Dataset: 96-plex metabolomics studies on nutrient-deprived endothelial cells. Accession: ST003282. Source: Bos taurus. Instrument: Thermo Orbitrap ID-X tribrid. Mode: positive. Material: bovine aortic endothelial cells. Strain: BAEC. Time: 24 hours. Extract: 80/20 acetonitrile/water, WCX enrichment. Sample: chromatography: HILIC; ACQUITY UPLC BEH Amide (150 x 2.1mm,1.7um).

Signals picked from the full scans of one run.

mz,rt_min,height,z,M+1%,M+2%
185.175,27.33,2.0e5,-,-,-
185.678,27.33,1.9e5,-,-,-
192.728,27.33,1.7e5,-,-,-
190.725,27.34,9.1e5,-,-,-
191.724,27.34,8.2e5,1,22,-
188.194,27.34,8.0e5,-,-,-
190.223,27.34,7.4e5,-,-,-
186.185,27.34,7.0e5,-,-,-
186.686,27.34,6.6e5,-,-,-
187.690,27.34,6.5e5,-,-,-
189.198,27.34,5.9e5,2,41,-
189.197,27.34,5.5e5,-,-,-
185.684,27.34,5.2e5,-,-,-
191.227,27.34,4.9e5,-,-,-
189.196,27.34,4.6e5,-,-,-
184.682,27.34,3.8e5,-,-,-
190.708,27.34,3.5e5,-,-,-
191.232,27.34,3.4e5,-,-,-
185.181,27.34,2.9e5,-,-,-
184.681,27.34,2.5e5,-,-,-
192.218,27.34,2.1e5,-,-,-
192.731,27.34,2.0e5,-,-,-
192.725,27.34,1.4e5,-,-,-
193.214,27.34,1.2e5,-,-,-
192.744,27.34,1.2e5,-,-,-
185.687,27.35,9.4e5,-,-,-
187.190,27.35,8.9e5,-,-,-
185.184,27.35,7.3e5,-,-,-
186.188,27.35,6.4e5,-,-,-
187.187,27.35,5.8e5,-,-,-
187.186,27.35,5.2e5,-,-,-
186.181,27.35,5.0e5,-,-,-
186.183,27.35,4.8e5,-,-,-
185.192,27.35,4.7e5,-,-,-
187.185,27.35,3.7e5,-,-,-
185.702,27.35,2.8e5,-,-,-
187.183,27.35,2.3e5,-,-,-
189.720,27.36,9.6e5,-,-,-
189.199,27.36,6.7e5,-,-,-
188.193,27.36,6.5e5,-,-,-
185.685,27.36,5.5e5,-,-,-
190.711,27.36,4.9e5,-,-,-
191.231,27.36,4.9e5,-,-,-
191.228,27.36,4.7e5,-,-,-
191.229,27.36,4.7e5,-,-,-
190.708,27.36,3.9e5,-,-,-
186.709,27.36,3.9e5,-,-,-
186.179,27.36,3.4e5,-,-,-
191.234,27.36,3.3e5,-,-,-
187.256,27.36,2.7e5,-,-,-
192.719,27.36,1.0e5,-,-,-
190.716,27.38,9.4e5,-,-,-
185.686,27.38,8.1e5,-,-,-
187.689,27.38,7.1e5,-,-,-
190.726,27.38,6.7e5,-,-,-
185.193,27.38,5.5e5,-,-,-
187.689,27.38,4.5e5,-,-,-
192.235,27.38,4.3e5,1,18,-
189.726,27.38,4.2e5,-,-,-
185.182,27.38,4.2e5,-,-,-
190.711,27.38,3.7e5,-,-,-
192.226,27.38,3.6e5,-,-,-
192.236,27.38,2.9e5,-,-,-
190.229,27.38,2.4e5,-,-,-
190.732,27.38,1.7e5,-,-,-
192.733,27.40,1.4e5,-,-,-
192.228,27.40,3.8e5,-,-,-
192.227,27.40,3.7e5,-,-,-
186.704,27.41,8.7e5,-,-,-
185.680,27.41,4.7e5,-,-,-
191.737,27.41,3.4e5,-,-,-
191.715,27.41,2.4e5,-,-,-
192.740,27.41,2.3e5,-,-,-
188.697,27.41,8.1e5,-,-,-
191.219,27.41,7.2e5,-,-,-
190.205,27.41,5.8e5,-,-,-
191.228,27.41,5.7e5,-,-,-
191.230,27.41,5.5e5,-,-,-
194.218,27.41,1.9e5,-,-,-
191.711,27.41,1.3e5,-,-,-
184.673,27.41,1.0e5,-,-,-
186.701,27.43,9.7e5,-,-,-
188.196,27.43,9.2e5,-,-,-
186.197,27.43,8.9e5,-,-,-
185.695,27.43,8.7e5,-,-,-
187.187,27.43,7.1e5,-,-,-
186.685,27.43,5.6e5,-,-,-
184.684,27.43,4.2e5,-,-,-
184.687,27.43,3.6e5,-,-,-
184.689,27.43,1.8e5,-,-,-
190.222,27.44,9.3e5,-,-,-
188.698,27.44,8.1e5,-,-,-
191.723,27.44,5.7e5,-,-,-
191.231,27.44,5.6e5,-,-,-
189.701,27.44,5.2e5,-,-,-
191.732,27.44,4.4e5,-,-,-
191.234,27.44,3.6e5,-,-,-
191.232,27.44,2.9e5,-,-,-
192.733,27.44,2.3e5,2,34,-
195.216,27.44,2.2e5,-,-,-
188.718,27.46,7.7e5,-,-,-
191.725,27.46,6.7e5,-,-,-
191.724,27.46,5.5e5,-,-,-
191.739,27.46,1.9e5,-,-,-
192.730,27.46,1.6e5,-,-,-
185.175,27.46,1.3e5,-,-,-
191.732,27.48,5.4e5,-,-,-
190.731,27.48,3.8e5,-,-,-
192.730,27.48,2.7e5,-,-,-
190.726,27.49,7.3e5,-,-,-
191.219,27.49,7.3e5,-,-,-
185.186,27.49,5.3e5,-,-,-
191.211,27.49,3.6e5,-,-,-
185.678,27.49,3.5e5,-,-,-
185.177,27.49,2.1e5,-,-,-
193.214,27.49,1.6e5,-,-,-
192.724,27.49,1.0e5,-,-,-
185.695,27.51,7.6e5,-,-,-
185.185,27.51,6.6e5,-,-,-
184.680,27.51,3.1e5,-,-,-
187.257,27.51,2.7e5,-,-,-
191.232,27.52,3.4e5,-,-,-
191.231,27.52,3.3e5,-,-,-
191.210,27.52,2.5e5,-,-,-
192.216,27.52,1.8e5,-,-,-
194.217,27.52,1.0e5,-,-,-
191.733,27.54,4.5e5,-,-,-
185.678,27.54,2.4e5,-,-,-
192.218,27.54,2.4e5,-,-,-
185.687,27.56,8.9e5,-,-,-
186.199,27.56,7.4e5,-,-,-
186.201,27.56,7.3e5,-,-,-
188.195,27.56,7.0e5,-,-,-
190.206,27.56,6.7e5,-,-,-
188.719,27.56,6.5e5,-,-,-
185.696,27.56,6.3e5,-,-,-
189.701,27.56,5.1e5,-,-,-
186.203,27.56,5.0e5,-,-,-
191.727,27.56,4.3e5,-,-,-
192.235,27.56,3.2e5,-,-,-
192.726,27.56,2.0e5,-,-,-
184.670,27.56,1.9e5,-,-,-
190.720,27.57,9.3e5,-,-,-
187.711,27.57,9.3e5,-,-,-
185.689,27.57,9.0e5,-,-,-
186.197,27.57,8.4e5,-,-,-
186.199,27.57,8.2e5,-,-,-
190.224,27.57,7.8e5,-,-,-
191.221,27.57,7.1e5,-,-,-
190.728,27.57,7.1e5,-,-,-
191.229,27.57,6.9e5,-,-,-
190.225,27.57,6.9e5,-,-,-
190.205,27.57,6.4e5,-,-,-
185.186,27.57,6.3e5,-,-,-
186.706,27.57,5.5e5,-,-,-
185.699,27.57,4.5e5,-,-,-
185.191,27.57,4.2e5,-,-,-
191.232,27.57,3.4e5,-,-,-
191.234,27.57,2.8e5,-,-,-
192.740,27.57,1.9e5,-,-,-
189.224,27.57,1.8e5,-,-,-
191.710,27.57,1.5e5,-,-,-
193.241,27.57,1.1e5,-,-,-
185.690,27.59,8.5e5,-,-,-
185.697,27.59,7.5e5,-,-,-
185.690,27.59,7.4e5,-,-,-
185.188,27.59,5.0e5,-,-,-
184.683,27.59,3.8e5,-,-,-
185.194,27.59,3.6e5,-,-,-
184.688,27.59,3.0e5,-,-,-
184.684,27.59,2.6e5,-,-,-
189.723,27.60,9.5e5,-,-,-
191.222,27.60,9.2e5,-,-,-
190.719,27.60,8.3e5,-,-,-
191.724,27.60,5.2e5,-,-,-
191.230,27.60,5.0e5,-,-,-
192.227,27.60,4.2e5,-,-,-
192.228,27.60,4.0e5,-,-,-
185.701,27.60,2.6e5,-,-,-
190.219,27.61,8.8e5,-,-,-
190.217,27.61,8.4e5,-,-,-
189.722,27.61,8.2e5,-,-,-
191.220,27.61,7.6e5,-,-,-
189.726,27.61,6.1e5,-,-,-
185.193,27.61,4.0e5,-,-,-
192.236,27.61,2.7e5,-,-,-
192.228,27.63,3.5e5,-,-,-
192.230,27.63,3.4e5,-,-,-
191.734,27.63,3.3e5,-,-,-
192.235,27.63,2.5e5,-,-,-
192.737,27.63,1.6e5,-,-,-
192.733,27.63,1.9e5,-,-,-
187.693,27.64,7.7e5,-,-,-
190.727,27.64,7.2e5,-,-,-
191.226,27.64,6.0e5,-,-,-
190.225,27.64,5.1e5,-,-,-
186.203,27.64,4.0e5,-,-,-
190.227,27.64,3.9e5,-,-,-
190.731,27.64,2.8e5,-,-,-
184.693,27.64,2.1e5,-,-,-
